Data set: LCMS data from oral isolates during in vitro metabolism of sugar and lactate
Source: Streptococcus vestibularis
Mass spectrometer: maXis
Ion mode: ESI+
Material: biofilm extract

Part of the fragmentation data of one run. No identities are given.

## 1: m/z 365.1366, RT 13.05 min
m/z & Intensität \\
109.1059 & 9 \\
135.0011 & 10 \\
154.0670 & 7 \\
158.9648 & 6 \\
175.1213 & 7 \\
226.9548 & 12 \\
236.8523 & 8 \\
236.9289 & 10 \\
243.0983 & 9 \\
245.0696 & 7 \\
256.2770 & 8 \\
319.2362 & 9 \\
323.2199 & 12 \\
327.2355 & 8 \\
341.2368 & 8 \\
348.3319 & 7 \\
359.2398 & 12 \\
361.9267 & 7 \\
363.0711 & 11 \\
363.2379 & 5 \\
363.2759 & 9 \\
365.1346 & 100 \\

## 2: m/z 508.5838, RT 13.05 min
m/z & Intensität \\
196.1662 & 9 \\
215.1756 & 9 \\
217.1184 & 10 \\
264.1648 & 10 \\
279.1474 & 12 \\
311.3032 & 9 \\
341.2334 & 12 \\
382.1904 & 9 \\
436.2739 & 14 \\
436.7898 & 10 \\
463.3488 & 9 \\
465.2867 & 9 \\
465.3339 & 11 \\
465.3640 & 9 \\
466.3648 & 15 \\
467.3152 & 9 \\
467.8015 & 10 \\
477.3454 & 8 \\
491.4536 & 11 \\
506.4658 & 11 \\
506.5654 & 14 \\
508.5802 & 100 \\

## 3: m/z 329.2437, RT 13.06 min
m/z & Intensität \\
151.1467 & 8 \\
189.1609 & 8 \\
212.8668 & 10 \\
238.9459 & 7 \\
258.1347 & 8 \\
261.1266 & 10 \\
268.2693 & 10 \\
270.2680 & 10 \\
271.2406 & 7 \\
285.2657 & 10 \\
286.2830 & 37 \\
289.2611 & 15 \\
295.1892 & 8 \\
304.2992 & 7 \\
310.3174 & 8 \\
312.1536 & 9 \\
327.2323 & 15 \\
329.2425 & 100 \\

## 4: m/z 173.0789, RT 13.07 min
m/z & Intensität \\
135.0990 & 17 \\
146.0786 & 8 \\
157.0860 & 5 \\
159.1054 & 8 \\
160.1032 & 7 \\
173.0781 & 100 \\

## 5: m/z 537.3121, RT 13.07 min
m/z & Intensität \\
217.0833 & 4 \\
253.0915 & 6 \\
282.2796 & 8 \\
282.3153 & 4 \\
284.3286 & 4 \\
290.2859 & 4 \\
309.1720 & 4 \\
329.2235 & 4 \\
457.9749 & 4 \\
465.3427 & 6 \\
469.3741 & 7 \\
475.1869 & 5 \\
478.3374 & 4 \\
494.3192 & 4 \\
495.3452 & 5 \\
496.3367 & 5 \\
497.3658 & 4 \\
515.3774 & 4 \\
535.3693 & 7 \\
535.4160 & 4 \\
535.4717 & 5 \\
537.3079 & 100 \\

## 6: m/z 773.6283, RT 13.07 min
m/z & Intensität \\
167.9827 & 12 \\
184.0721 & 21 \\
185.0762 & 13 \\
195.1020 & 25 \\
376.3184 & 14 \\
404.2928 & 14 \\
457.2895 & 14 \\
465.2234 & 13 \\
468.3872 & 13 \\
489.1446 & 12 \\
489.3525 & 34 \\
517.3888 & 14 \\
518.4090 & 13 \\
557.4294 & 12 \\
601.5139 & 17 \\
631.5040 & 12 \\
757.4186 & 13 \\
771.4938 & 14 \\
771.5016 & 15 \\
771.5859 & 23 \\
771.6068 & 23 \\
773.6235 & 100 \\

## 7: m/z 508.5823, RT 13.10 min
m/z & Intensität \\
134.0202 & 6 \\
144.0746 & 8 \\
184.8880 & 9 \\
190.9279 & 6 \\
256.2581 & 9 \\
256.2995 & 6 \\
272.3135 & 6 \\
308.8957 & 6 \\
309.2491 & 7 \\
370.9367 & 7 \\
373.1993 & 7 \\
405.4101 & 7 \\
443.3322 & 7 \\
462.9760 & 5 \\
465.3686 & 8 \\
466.3459 & 6 \\
468.3443 & 6 \\
468.3787 & 8 \\
506.3093 & 7 \\
506.4157 & 5 \\
506.5691 & 7 \\
508.5794 & 100 \\

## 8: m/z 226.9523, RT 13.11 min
m/z & Intensität \\
90.9762 & 63 \\
114.1246 & 75 \\
115.9657 & 100 \\
116.9720 & 58 \\
118.9694 & 52 \\
142.1628 & 76 \\
145.9416 & 52 \\
145.9609 & 80 \\
166.1249 & 92 \\
167.1477 & 87 \\
184.2067 & 42 \\
185.2102 & 72 \\
186.1268 & 99 \\
210.1260 & 100 \\
224.9175 & 52 \\
225.1378 & 86 \\

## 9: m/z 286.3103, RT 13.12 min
m/z & Intensität \\
135.0753 & 13 \\
148.9260 & 15 \\
177.1606 & 9 \\
218.1168 & 14 \\
247.2243 & 14 \\
247.9007 & 13 \\
268.2500 & 13 \\
270.1192 & 10 \\
284.2869 & 18 \\
286.3109 & 100 \\

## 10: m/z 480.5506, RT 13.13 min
m/z & Intensität \\
158.9600 & 7 \\
165.0863 & 6 \\
177.1580 & 4 \\
216.9222 & 5 \\
228.2669 & 9 \\
229.2753 & 5 \\
243.9403 & 6 \\
256.2614 & 5 \\
270.2747 & 4 \\
273.9088 & 7 \\
413.3550 & 4 \\
421.3156 & 4 \\
422.3497 & 5 \\
436.0918 & 5 \\
436.3205 & 4 \\
443.4246 & 5 \\
461.3205 & 4 \\
471.1958 & 5 \\
477.3378 & 15 \\
478.3273 & 10 \\
478.4190 & 5 \\
480.5490 & 100 \\

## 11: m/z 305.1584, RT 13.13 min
m/z & Intensität \\
135.0013 & 7 \\
149.1325 & 10 \\
159.0829 & 10 \\
161.1353 & 11 \\
196.0159 & 11 \\
201.1255 & 8 \\
303.1653 & 7 \\
303.2657 & 9 \\
305.1576 & 100 \\

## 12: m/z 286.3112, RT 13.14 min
m/z & Intensität \\
149.1641 & 12 \\
163.1449 & 9 \\
198.1364 & 13 \\
211.2469 & 8 \\
212.1127 & 11 \\
217.0805 & 10 \\
217.1040 & 10 \\
231.8712 & 9 \\
271.2372 & 8 \\
284.2984 & 12 \\
286.3090 & 100 \\

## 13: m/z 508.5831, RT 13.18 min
m/z & Intensität \\
104.9696 & 6 \\
129.9891 & 5 \\
133.1002 & 9 \\
136.0065 & 7 \\
158.9549 & 7 \\
216.9221 & 7 \\
226.9517 & 6 \\
238.9214 & 6 \\
270.3093 & 9 \\
286.1539 & 7 \\
289.0801 & 7 \\
304.9454 & 5 \\
381.2998 & 6 \\
383.3350 & 6 \\
415.3399 & 8 \\
442.3522 & 8 \\
465.3336 & 7 \\
468.3185 & 6 \\
477.3501 & 7 \\
488.8059 & 7 \\
499.3564 & 7 \\
508.5822 & 100 \\

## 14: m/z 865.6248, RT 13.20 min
m/z & Intensität \\
134.9979 & 3 \\
136.0622 & 3 \\
158.9647 & 5 \\
182.1513 & 3 \\
184.0729 & 3 \\
216.9248 & 4 \\
232.9145 & 3 \\
245.9427 & 2 \\
255.1567 & 2 \\
310.9204 & 2 \\
354.1092 & 3 \\
365.9397 & 2 \\
411.3297 & 2 \\
425.0118 & 2 \\
426.8560 & 2 \\
436.8885 & 3 \\
447.8900 & 2 \\
539.9154 & 2 \\
591.8172 & 3 \\
592.8247 & 2 \\
725.5562 & 3 \\
865.6198 & 100 \\

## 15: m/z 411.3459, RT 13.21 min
m/z & Intensität \\
137.0064 & 10 \\
149.0181 & 8 \\
150.1256 & 12 \\
158.9622 & 9 \\
189.1632 & 8 \\
238.2294 & 12 \\
261.1779 & 8 \\
262.2565 & 11 \\
275.9345 & 8 \\
296.3356 & 11 \\
298.3493 & 17 \\
299.3391 & 9 \\
307.2222 & 9 \\
309.8685 & 9 \\
320.2682 & 10 \\
327.9426 & 10 \\
352.3063 & 8 \\
363.3137 & 11 \\
371.2699 & 12 \\
397.0026 & 10 \\
409.1856 & 9 \\
411.3450 & 100 \\

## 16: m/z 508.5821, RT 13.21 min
m/z & Intensität \\
193.1146 & 10 \\
199.1319 & 14 \\
226.9454 & 9 \\
238.1557 & 12 \\
243.9492 & 9 \\
244.9449 & 8 \\
256.2583 & 10 \\
257.3070 & 8 \\
282.2716 & 10 \\
284.2948 & 8 \\
307.9412 & 9 \\
331.1653 & 9 \\
351.1567 & 8 \\
382.3066 & 8 \\
396.9828 & 9 \\
443.9144 & 8 \\
464.3554 & 10 \\
505.4225 & 9 \\
505.5612 & 9 \\
506.2846 & 8 \\
506.5287 & 15 \\
508.5802 & 100 \\

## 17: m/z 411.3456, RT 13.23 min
m/z & Intensität \\
147.0785 & 14 \\
153.1252 & 13 \\
161.0745 & 29 \\
175.1082 & 9 \\
188.1467 & 13 \\
226.9515 & 8 \\
253.1547 & 8 \\
264.2586 & 15 \\
283.2355 & 12 \\
286.1402 & 13 \\
296.2980 & 16 \\
298.3542 & 14 \\
301.1352 & 16 \\
358.3727 & 10 \\
371.2202 & 9 \\
393.3116 & 8 \\
398.2608 & 12 \\
399.2702 & 11 \\
408.2117 & 8 \\
409.3252 & 14 \\
409.3794 & 20 \\
411.3395 & 100 \\

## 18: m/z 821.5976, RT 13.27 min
m/z & Intensität \\
133.0818 & 3 \\
150.1306 & 4 \\
158.9668 & 3 \\
184.0758 & 4 \\
218.9169 & 3 \\
240.0427 & 3 \\
252.9048 & 3 \\
270.9838 & 4 \\
294.9500 & 4 \\
361.3366 & 3 \\
373.2824 & 3 \\
393.2975 & 3 \\
411.3382 & 3 \\
415.2831 & 4 \\
480.3483 & 4 \\
482.3399 & 5 \\
483.3431 & 3 \\
505.8661 & 3 \\
638.5836 & 3 \\
641.5765 & 3 \\
663.9281 & 3 \\
821.5948 & 100 \\

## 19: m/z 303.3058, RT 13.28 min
m/z & Intensität \\
113.0809 & 74 \\
191.0627 & 57 \\
211.1571 & 59 \\
213.1486 & 70 \\
243.0985 & 100 \\
262.1697 & 87 \\
275.1189 & 53 \\
301.1552 & 58 \\

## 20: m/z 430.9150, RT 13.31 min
m/z & Intensität \\
109.1039 & 11 \\
158.9632 & 25 \\
216.9250 & 8 \\
226.9509 & 100 \\
227.9541 & 9 \\
260.9467 & 12 \\
294.9363 & 8 \\
297.1450 & 11 \\
320.8707 & 13 \\
340.3479 & 9 \\
360.3266 & 12 \\
361.2193 & 9 \\
361.3276 & 20 \\
362.9348 & 7 \\
376.3532 & 7 \\
393.2843 & 11 \\
417.2931 & 8 \\
428.4203 & 6 \\
429.2630 & 8 \\
429.3107 & 9 \\

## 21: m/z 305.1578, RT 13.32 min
m/z & Intensität \\
150.1307 & 8 \\
170.9695 & 11 \\
199.8687 & 5 \\
217.1920 & 7 \\
261.0562 & 11 \\
288.1438 & 9 \\
290.3100 & 6 \\
303.1481 & 16 \\
303.1931 & 5 \\
305.1593 & 100 \\

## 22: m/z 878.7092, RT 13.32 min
m/z & Intensität \\
124.9338 & 20 \\
164.9471 & 16 \\
200.9463 & 16 \\
217.1069 & 17 \\
226.9498 & 25 \\
265.9602 & 18 \\
320.8638 & 21 \\
369.8913 & 27 \\
430.9165 & 20 \\
446.8258 & 17 \\
457.8434 & 23 \\
468.2585 & 17 \\
525.6074 & 18 \\
584.9247 & 16 \\
610.9248 & 17 \\
627.5383 & 21 \\
634.4337 & 16 \\
698.6311 & 20 \\
816.5405 & 32 \\
876.5704 & 35 \\
876.7136 & 27 \\
878.7034 & 100 \\

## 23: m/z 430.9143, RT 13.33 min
m/z & Intensität \\
90.9762 & 24 \\
133.9581 & 11 \\
149.1374 & 11 \\
158.9649 & 37 \\
176.9833 & 7 \\
179.0385 & 14 \\
226.9520 & 100 \\
227.9483 & 14 \\
228.9620 & 11 \\
260.9372 & 9 \\
321.9770 & 10 \\
360.3271 & 11 \\
361.3406 & 10 \\
362.9332 & 18 \\
365.1184 & 12 \\
387.0067 & 11 \\
389.9487 & 8 \\
427.3421 & 9 \\
428.3428 & 10 \\
429.2820 & 9 \\
429.3215 & 20 \\
429.3975 & 7 \\

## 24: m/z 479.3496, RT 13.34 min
m/z & Intensität \\
135.0012 & 4 \\
146.9796 & 5 \\
175.0372 & 4 \\
226.9457 & 10 \\
228.2668 & 8 \\
242.2924 & 6 \\
243.2878 & 5 \\
245.2194 & 5 \\
256.3011 & 6 \\
259.0437 & 5 \\
270.3139 & 5 \\
303.2379 & 4 \\
413.2672 & 4 \\
413.3456 & 5 \\
432.3344 & 5 \\
435.3355 & 4 \\
438.3721 & 4 \\
452.4635 & 4 \\
475.9249 & 4 \\
476.3223 & 5 \\
477.3306 & 16 \\
479.3488 & 100 \\

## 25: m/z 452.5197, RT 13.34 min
m/z & Intensität \\
135.0058 & 11 \\
177.0520 & 10 \\
184.8907 & 8 \\
200.9618 & 7 \\
206.2036 & 10 \\
242.2893 & 12 \\
245.1944 & 8 \\
296.9083 & 9 \\
301.1690 & 8 \\
343.2545 & 10 \\
345.8405 & 7 \\
382.2797 & 10 \\
397.3044 & 9 \\
401.2773 & 7 \\
413.2711 & 10 \\
413.3241 & 11 \\
414.3387 & 10 \\
416.2083 & 7 \\
422.0919 & 12 \\
449.3388 & 11 \\
450.3440 & 12 \\
452.5149 & 100 \\

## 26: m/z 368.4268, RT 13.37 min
m/z & Intensität \\
155.0126 & 11 \\
186.9177 & 11 \\
203.1769 & 7 \\
287.2355 & 6 \\
301.1827 & 8 \\
324.3308 & 8 \\
325.2239 & 9 \\
327.2261 & 11 \\
328.2346 & 8 \\
333.3167 & 9 \\
365.1295 & 7 \\
366.1989 & 7 \\
366.3208 & 8 \\
368.4250 & 100 \\

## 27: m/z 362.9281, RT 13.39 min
m/z & Intensität \\
90.9762 & 8 \\
158.9644 & 100 \\
162.0486 & 10 \\
226.9512 & 34 \\
227.2067 & 6 \\
236.9261 & 5 \\
243.9465 & 13 \\
252.9936 & 7 \\
289.1548 & 13 \\
296.9085 & 9 \\
299.0482 & 5 \\
323.1136 & 11 \\
325.2098 & 5 \\
332.1190 & 6 \\
347.3302 & 6 \\
348.3398 & 13 \\
360.3293 & 10 \\
360.6978 & 9 \\
361.1477 & 10 \\
361.3239 & 9 \\

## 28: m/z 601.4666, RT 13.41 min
m/z & Intensität \\
107.9636 & 2 \\
123.1163 & 2 \\
135.0029 & 2 \\
149.0523 & 2 \\
150.1270 & 2 \\
173.0759 & 2 \\
175.9600 & 2 \\
195.1057 & 2 \\
268.8533 & 2 \\
300.1682 & 2 \\
316.1964 & 2 \\
317.1703 & 2 \\
395.8971 & 2 \\
477.3457 & 2 \\
511.3762 & 5 \\
515.4861 & 2 \\
598.3291 & 2 \\
598.4159 & 2 \\
598.4595 & 2 \\
599.4811 & 5 \\
599.6288 & 2 \\
601.4651 & 100 \\

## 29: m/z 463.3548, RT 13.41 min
m/z & Intensität \\
107.9656 & 10 \\
201.1650 & 7 \\
226.9548 & 9 \\
230.0443 & 6 \\
236.9873 & 6 \\
294.2805 & 6 \\
326.8987 & 8 \\
329.2453 & 8 \\
352.9308 & 6 \\
377.2457 & 6 \\
405.3460 & 7 \\
407.2556 & 8 \\
415.1939 & 7 \\
417.3704 & 7 \\
422.3209 & 7 \\
423.3218 & 14 \\
424.3356 & 9 \\
461.0041 & 8 \\
461.2904 & 6 \\
461.3382 & 21 \\
461.4901 & 6 \\
463.3568 & 100 \\

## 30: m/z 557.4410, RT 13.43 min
m/z & Intensität \\
119.0843 & 2 \\
125.1317 & 2 \\
150.1316 & 4 \\
158.9648 & 3 \\
216.1693 & 2 \\
226.9535 & 5 \\
233.0968 & 2 \\
248.8759 & 2 \\
265.9598 & 2 \\
270.9882 & 2 \\
287.9626 & 2 \\
301.1342 & 2 \\
327.2007 & 2 \\
354.9637 & 2 \\
401.2052 & 2 \\
445.8455 & 2 \\
489.4438 & 2 \\
519.3264 & 2 \\
524.4269 & 2 \\
552.0293 & 2 \\
555.3448 & 2 \\
557.4364 & 100 \\

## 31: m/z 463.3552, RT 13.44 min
m/z & Intensität \\
107.9614 & 4 \\
113.1317 & 4 \\
156.9313 & 5 \\
202.1653 & 5 \\
226.9425 & 6 \\
243.9369 & 5 \\
244.9793 & 5 \\
258.9058 & 4 \\
270.9783 & 5 \\
287.1409 & 4 \\
309.9913 & 9 \\
312.0340 & 5 \\
323.0345 & 5 \\
372.2139 & 5 \\
394.2950 & 4 \\
405.3549 & 8 \\
425.2827 & 4 \\
459.3216 & 4 \\
460.3412 & 5 \\
460.3733 & 17 \\
461.3401 & 24 \\
463.3517 & 100 \\

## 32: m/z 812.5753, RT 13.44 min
m/z & Intensität \\
135.1024 & 5 \\
146.9820 & 6 \\
150.1271 & 100 \\
151.1300 & 16 \\
184.0733 & 17 \\
215.1814 & 2 \\
746.5089 & 2 \\
810.5952 & 4 \\

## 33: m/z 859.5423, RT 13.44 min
m/z & Intensität \\
158.9665 & 15 \\
184.0721 & 16 \\
226.9510 & 29 \\
281.3012 & 20 \\
284.9698 & 12 \\
292.2982 & 17 \\
293.3017 & 19 \\
294.3110 & 15 \\
310.1700 & 11 \\
310.3032 & 19 \\
337.1791 & 12 \\
446.8546 & 13 \\
448.9057 & 12 \\
461.3370 & 18 \\
468.8911 & 12 \\
670.1264 & 13 \\
677.5968 & 12 \\
725.5660 & 15 \\
776.5453 & 12 \\
838.7045 & 13 \\
856.6471 & 12 \\
859.5305 & 100 \\

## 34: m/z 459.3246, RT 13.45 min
m/z & Intensität \\
158.9698 & 8 \\
199.1460 & 13 \\
210.1806 & 7 \\
217.9285 & 10 \\
226.9425 & 14 \\
252.9109 & 13 \\
256.0222 & 14 \\
262.2114 & 13 \\
265.9631 & 15 \\
287.2016 & 12 \\
324.8972 & 11 \\
363.1659 & 9 \\
390.9982 & 10 \\
391.3564 & 15 \\
397.3041 & 15 \\
418.9735 & 12 \\
419.3280 & 12 \\
438.8052 & 15 \\
439.3516 & 15 \\
457.2552 & 14 \\
457.3061 & 23 \\
459.3237 & 100 \\

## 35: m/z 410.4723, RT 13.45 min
m/z & Intensität \\
107.9614 & 10 \\
126.0037 & 14 \\
135.0043 & 10 \\
136.0158 & 14 \\
147.1243 & 10 \\
167.1421 & 9 \\
181.0303 & 8 \\
184.0688 & 12 \\
216.9177 & 11 \\
242.2767 & 9 \\
261.1362 & 7 \\
264.2664 & 9 \\
271.8931 & 6 \\
275.9346 & 8 \\
298.3441 & 17 \\
299.3522 & 10 \\
338.3349 & 7 \\
388.9466 & 8 \\
394.3227 & 12 \\
408.3242 & 7 \\
408.3645 & 7 \\
410.4721 & 100 \\

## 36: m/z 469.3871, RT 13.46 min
m/z & Intensität \\
135.0127 & 4 \\
182.9580 & 3 \\
197.1346 & 3 \\
197.9765 & 3 \\
198.1418 & 3 \\
226.9485 & 3 \\
235.9126 & 3 \\
265.9644 & 3 \\
270.9685 & 3 \\
276.1661 & 3 \\
335.8831 & 3 \\
399.3378 & 3 \\
425.3317 & 4 \\
432.1644 & 3 \\
448.8256 & 3 \\
461.3199 & 3 \\
466.3089 & 3 \\
466.4250 & 3 \\
466.5286 & 18 \\
467.3422 & 3 \\
467.5392 & 10 \\
469.3860 & 100 \\

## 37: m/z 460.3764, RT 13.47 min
m/z & Intensität \\
129.9844 & 36 \\
186.0913 & 42 \\
223.9572 & 18 \\
226.9517 & 29 \\
255.9362 & 17 \\
325.8916 & 48 \\
326.9091 & 27 \\
365.3233 & 24 \\
391.9353 & 25 \\
417.3212 & 32 \\
418.3871 & 32 \\
455.2657 & 29 \\
456.1154 & 29 \\
457.3191 & 29 \\
458.3198 & 32 \\
458.4646 & 22 \\
460.3723 & 100 \\

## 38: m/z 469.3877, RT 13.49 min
m/z & Intensität \\
193.1010 & 3 \\
197.9767 & 3 \\
214.2454 & 2 \\
265.9616 & 4 \\
270.3237 & 3 \\
270.9752 & 2 \\
272.3234 & 2 \\
275.1386 & 4 \\
315.0013 & 2 \\
398.9842 & 2 \\
400.3289 & 2 \\
401.0062 & 3 \\
408.4331 & 2 \\
425.3323 & 2 \\
425.3815 & 3 \\
429.2723 & 2 \\
466.3656 & 3 \\
466.5282 & 13 \\
467.3556 & 2 \\
467.4102 & 2 \\
467.5365 & 18 \\
469.3849 & 100 \\

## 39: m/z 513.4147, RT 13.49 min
m/z & Intensität \\
135.0081 & 16 \\
217.0892 & 17 \\
217.1390 & 21 \\
226.9473 & 39 \\
255.1633 & 22 \\
255.8600 & 24 \\
284.1273 & 18 \\
363.2268 & 16 \\
426.7988 & 16 \\
429.8385 & 17 \\
457.3279 & 16 \\
473.3623 & 18 \\
475.3179 & 37 \\
492.4382 & 16 \\
510.5005 & 19 \\
510.5833 & 26 \\
510.8333 & 17 \\
511.3943 & 55 \\
511.4588 & 20 \\
511.5810 & 24 \\
511.8279 & 16 \\
513.4122 & 100 \\

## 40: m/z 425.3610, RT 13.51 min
m/z & Intensität \\
109.0936 & 7 \\
214.2543 & 9 \\
221.0749 & 8 \\
226.9518 & 7 \\
227.9543 & 11 \\
234.1954 & 10 \\
267.2145 & 9 \\
273.2670 & 7 \\
274.2614 & 8 \\
275.0200 & 9 \\
338.2988 & 9 \\
339.8893 & 11 \\
354.1884 & 14 \\
356.3641 & 6 \\
379.0261 & 10 \\
383.0183 & 12 \\
384.2870 & 7 \\
407.3602 & 5 \\
420.2990 & 5 \\
423.3508 & 13 \\
425.3588 & 100 \\

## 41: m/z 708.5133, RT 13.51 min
m/z & Intensität \\
168.0957 & 14 \\
184.0727 & 19 \\
185.0722 & 14 \\
281.1931 & 15 \\
302.9435 & 13 \\
380.0846 & 14 \\
383.1464 & 20 \\
439.2010 & 49 \\
488.9030 & 15 \\
495.2640 & 100 \\
496.2657 & 54 \\
551.3304 & 57 \\
552.3235 & 18 \\
553.3313 & 22 \\
607.3922 & 20 \\
663.4524 & 69 \\
664.4569 & 39 \\
665.4564 & 21 \\
687.4469 & 14 \\
705.5381 & 14 \\
705.5713 & 31 \\
708.5066 & 83 \\

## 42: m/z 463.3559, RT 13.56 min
m/z & Intensität \\
134.9989 & 3 \\
158.9599 & 5 \\
177.0547 & 4 \\
196.0242 & 3 \\
200.9496 & 4 \\
202.0070 & 4 \\
213.0150 & 4 \\
243.9464 & 4 \\
259.2071 & 4 \\
270.9753 & 3 \\
271.9820 & 4 \\
309.2561 & 4 \\
346.3516 & 3 \\
394.8765 & 4 \\
445.3315 & 3 \\
461.2943 & 4 \\
461.3326 & 11 \\
461.3451 & 5 \\
461.3556 & 12 \\
461.4059 & 4 \\
461.4572 & 5 \\
463.3544 & 100 \\

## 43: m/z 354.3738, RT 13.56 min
m/z & Intensität \\
102.0900 & 12 \\
135.0868 & 11 \\
143.1231 & 10 \\
147.1124 & 11 \\
184.0744 & 9 \\
198.9524 & 9 \\
226.2117 & 8 \\
226.9520 & 17 \\
236.9291 & 11 \\
237.2202 & 9 \\
264.2735 & 14 \\
268.9806 & 10 \\
282.2789 & 9 \\
285.3062 & 10 \\
293.0085 & 12 \\
307.1179 & 9 \\
313.3223 & 11 \\
326.1902 & 9 \\
335.3525 & 13 \\
337.3439 & 9 \\
352.3588 & 26 \\
354.3710 & 100 \\

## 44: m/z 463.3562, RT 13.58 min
m/z & Intensität \\
135.0059 & 4 \\
189.0488 & 3 \\
200.9592 & 4 \\
243.9402 & 4 \\
256.9435 & 3 \\
270.9720 & 5 \\
293.1823 & 3 \\
324.9262 & 3 \\
346.3553 & 7 \\
347.3486 & 4 \\
366.3209 & 4 \\
374.8722 & 3 \\
381.3232 & 4 \\
393.3199 & 4 \\
418.3875 & 3 \\
425.3242 & 4 \\
460.3335 & 3 \\
460.4453 & 3 \\
461.2990 & 3 \\
461.3432 & 6 \\
461.4059 & 5 \\
463.3545 & 100 \\

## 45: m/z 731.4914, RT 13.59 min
m/z & Intensität \\
184.0735 & 6 \\
190.9252 & 4 \\
365.3617 & 4 \\
403.1932 & 4 \\
495.2595 & 4 \\
583.3996 & 4 \\
591.5699 & 19 \\
592.5668 & 13 \\
664.4327 & 5 \\
685.4350 & 10 \\
686.4381 & 96 \\
687.4387 & 100 \\
688.4420 & 48 \\
688.7631 & 4 \\
689.4420 & 6 \\
705.4487 & 5 \\
705.9724 & 4 \\
727.9681 & 9 \\
728.4754 & 6 \\
728.9634 & 4 \\
729.5539 & 4 \\
731.4911 & 10 \\

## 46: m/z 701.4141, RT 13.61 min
m/z & Intensität \\
120.9639 & 20 \\
121.1128 & 19 \\
135.0036 & 18 \\
158.9650 & 18 \\
177.1182 & 17 \\
184.0730 & 97 \\
226.9560 & 16 \\
311.2859 & 17 \\
326.2585 & 22 \\
327.2982 & 18 \\
360.3198 & 18 \\
378.2837 & 18 \\
412.1864 & 18 \\
421.9121 & 16 \\
466.2965 & 17 \\
664.8978 & 16 \\
671.4518 & 18 \\
697.5476 & 18 \\
699.5098 & 20 \\
699.5663 & 35 \\
699.8781 & 17 \\
701.4095 & 100 \\

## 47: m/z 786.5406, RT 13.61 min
m/z & Intensität \\
122.0954 & 100 \\
123.0915 & 25 \\
146.9749 & 11 \\
150.1274 & 17 \\
184.0731 & 93 \\
295.2578 & 10 \\
310.9314 & 11 \\
370.9291 & 10 \\
405.3261 & 12 \\
485.2485 & 10 \\
552.3265 & 12 \\
653.8085 & 14 \\
663.4459 & 17 \\
664.4566 & 13 \\
726.5529 & 14 \\
726.7031 & 10 \\
747.4017 & 10 \\
764.8589 & 12 \\
784.2009 & 12 \\
784.5861 & 16 \\
784.7349 & 11 \\
786.5342 & 27 \\

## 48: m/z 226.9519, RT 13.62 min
m/z & Intensität \\
97.1011 & 50 \\
116.9741 & 94 \\
118.9672 & 41 \\
128.1441 & 69 \\
158.1029 & 60 \\
158.9687 & 61 \\
159.9651 & 66 \\
166.1556 & 100 \\
167.0856 & 76 \\
167.1396 & 57 \\
184.1040 & 61 \\
184.2027 & 59 \\
184.9800 & 80 \\
185.2020 & 72 \\
201.1310 & 50 \\
208.1685 & 45 \\
210.1346 & 73 \\
214.1522 & 75 \\
226.9546 & 44 \\

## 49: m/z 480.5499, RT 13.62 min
m/z & Intensität \\
142.1295 & 10 \\
158.9599 & 8 \\
174.0144 & 7 \\
186.9122 & 10 \\
214.2192 & 9 \\
229.2721 & 8 \\
242.2800 & 8 \\
243.9401 & 7 \\
256.2630 & 13 \\
268.3020 & 8 \\
336.9163 & 7 \\
344.8641 & 5 \\
382.4159 & 9 \\
419.2875 & 7 \\
437.3476 & 8 \\
438.3387 & 7 \\
441.2921 & 20 \\
462.4965 & 7 \\
477.3326 & 6 \\
478.3266 & 12 \\
478.5203 & 5 \\
480.5476 & 100 \\

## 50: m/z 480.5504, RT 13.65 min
m/z & Intensität \\
97.0972 & 8 \\
99.0622 & 9 \\
193.0760 & 8 \\
226.9513 & 8 \\
228.2697 & 9 \\
254.2801 & 7 \\
256.2962 & 7 \\
257.2752 & 10 \\
260.9465 & 7 \\
287.9644 & 7 \\
298.3193 & 10 \\
309.2000 & 7 \\
312.0024 & 10 \\
326.3373 & 7 \\
382.3146 & 7 \\
384.1652 & 7 \\
439.3475 & 9 \\
441.2958 & 11 \\
460.4356 & 9 \\
464.5058 & 8 \\
478.3233 & 7 \\
480.5457 & 100 \\

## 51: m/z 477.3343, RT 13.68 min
m/z & Intensität \\
158.9623 & 25 \\
216.9233 & 35 \\
226.9518 & 35 \\
238.2480 & 33 \\
256.2633 & 24 \\
257.1476 & 27 \\
257.2337 & 27 \\
270.3170 & 38 \\
270.9811 & 56 \\
271.9755 & 45 \\
284.2943 & 34 \\
415.3559 & 25 \\
430.3749 & 26 \\
433.3444 & 26 \\
435.3187 & 26 \\
436.2036 & 27 \\
439.1431 & 31 \\
442.2138 & 26 \\
474.3195 & 29 \\
474.3629 & 44 \\
475.3346 & 56 \\
477.3309 & 100 \\

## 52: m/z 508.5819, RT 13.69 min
m/z & Intensität \\
155.1787 & 6 \\
158.9599 & 6 \\
165.1567 & 6 \\
216.9250 & 9 \\
229.1155 & 6 \\
256.2995 & 6 \\
272.3234 & 6 \\
287.1479 & 13 \\
296.2572 & 7 \\
343.1772 & 6 \\
384.2942 & 6 \\
441.3003 & 6 \\
442.2870 & 6 \\
463.3572 & 6 \\
464.3572 & 6 \\
464.9523 & 8 \\
465.3750 & 7 \\
493.4060 & 7 \\
506.3900 & 6 \\
506.4386 & 11 \\
506.5871 & 8 \\
508.5807 & 100 \\

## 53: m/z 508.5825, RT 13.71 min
m/z & Intensität \\
175.9521 & 7 \\
216.9241 & 8 \\
226.9506 & 7 \\
243.9394 & 7 \\
244.9858 & 6 \\
254.2836 & 6 \\
256.2550 & 6 \\
270.3203 & 8 \\
281.3032 & 6 \\
285.1314 & 7 \\
287.1480 & 9 \\
359.1609 & 7 \\
441.2855 & 6 \\
463.3960 & 7 \\
464.3583 & 9 \\
466.5085 & 7 \\
467.7805 & 6 \\
469.8230 & 7 \\
490.5369 & 7 \\
505.3405 & 6 \\
505.3727 & 7 \\
508.5806 & 100 \\

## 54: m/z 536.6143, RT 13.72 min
m/z & Intensität \\
208.9679 & 13 \\
216.9251 & 12 \\
226.9514 & 9 \\
254.2772 & 13 \\
264.2679 & 64 \\
265.9679 & 16 \\
268.9676 & 10 \\
270.3304 & 15 \\
285.8578 & 11 \\
300.2890 & 10 \\
333.9422 & 11 \\
336.7923 & 9 \\
336.9308 & 11 \\
340.2379 & 10 \\
398.9327 & 12 \\
493.5344 & 13 \\
503.5324 & 12 \\
520.5067 & 31 \\
533.3466 & 9 \\
533.3872 & 20 \\
534.4364 & 12 \\
536.6132 & 100 \\

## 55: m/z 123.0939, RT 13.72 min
m/z & Intensität \\
103.9546 & 16 \\
105.9670 & 38 \\
109.0769 & 31 \\
120.0791 & 39 \\
121.0882 & 100 \\
121.1063 & 19 \\
123.0956 & 46 \\

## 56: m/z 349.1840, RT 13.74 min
m/z & Intensität \\
197.9740 & 6 \\
214.9628 & 7 \\
216.0203 & 4 \\
259.2390 & 8 \\
261.9508 & 6 \\
262.9438 & 7 \\
265.9667 & 4 \\
307.2646 & 8 \\
325.9855 & 6 \\
334.1459 & 5 \\
347.1542 & 9 \\
347.1659 & 5 \\
347.1767 & 13 \\
347.3339 & 8 \\
349.1866 & 100 \\

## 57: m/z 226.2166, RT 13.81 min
m/z & Intensität \\
90.9762 & 7 \\
116.9699 & 4 \\
118.0594 & 9 \\
128.1374 & 6 \\
145.9584 & 9 \\
158.9494 & 6 \\
158.9642 & 15 \\
224.1273 & 6 \\
226.2151 & 100 \\

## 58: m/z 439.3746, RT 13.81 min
m/z & Intensität \\
96.0918 & 10 \\
158.9624 & 11 \\
161.1328 & 12 \\
216.9251 & 10 \\
217.1655 & 9 \\
226.9484 & 9 \\
228.2668 & 10 \\
229.2029 & 11 \\
243.9397 & 8 \\
286.9052 & 9 \\
327.2262 & 11 \\
351.2989 & 8 \\
382.9026 & 10 \\
393.3199 & 8 \\
395.3315 & 7 \\
397.1141 & 8 \\
400.9625 & 9 \\
423.3656 & 9 \\
426.1907 & 8 \\
437.2462 & 17 \\
437.3504 & 25 \\
439.3738 & 100 \\

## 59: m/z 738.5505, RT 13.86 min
m/z & Intensität \\
132.9855 & 5 \\
150.1624 & 5 \\
184.0669 & 5 \\
203.0551 & 4 \\
220.9299 & 5 \\
243.9434 & 5 \\
270.9725 & 7 \\
301.1415 & 5 \\
327.2299 & 5 \\
432.0368 & 4 \\
437.8767 & 5 \\
447.3055 & 5 \\
469.9223 & 5 \\
492.7169 & 6 \\
538.2575 & 5 \\
542.9310 & 5 \\
560.5025 & 9 \\
601.5117 & 5 \\
603.8912 & 5 \\
735.5377 & 9 \\
736.4357 & 5 \\
738.5492 & 100 \\

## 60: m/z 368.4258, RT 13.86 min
m/z & Intensität \\
100.0752 & 12 \\
121.1054 & 11 \\
122.1049 & 11 \\
125.1341 & 9 \\
128.1126 & 11 \\
135.0036 & 11 \\
139.1464 & 11 \\
142.1257 & 13 \\
144.1380 & 13 \\
147.0015 & 11 \\
163.1467 & 11 \\
167.1398 & 9 \\
181.1618 & 9 \\
240.2270 & 10 \\
243.9341 & 10 \\
251.2461 & 9 \\
255.2461 & 10 \\
322.3449 & 9 \\
349.3433 & 28 \\
350.3520 & 13 \\
366.3720 & 96 \\
368.4264 & 100 \\
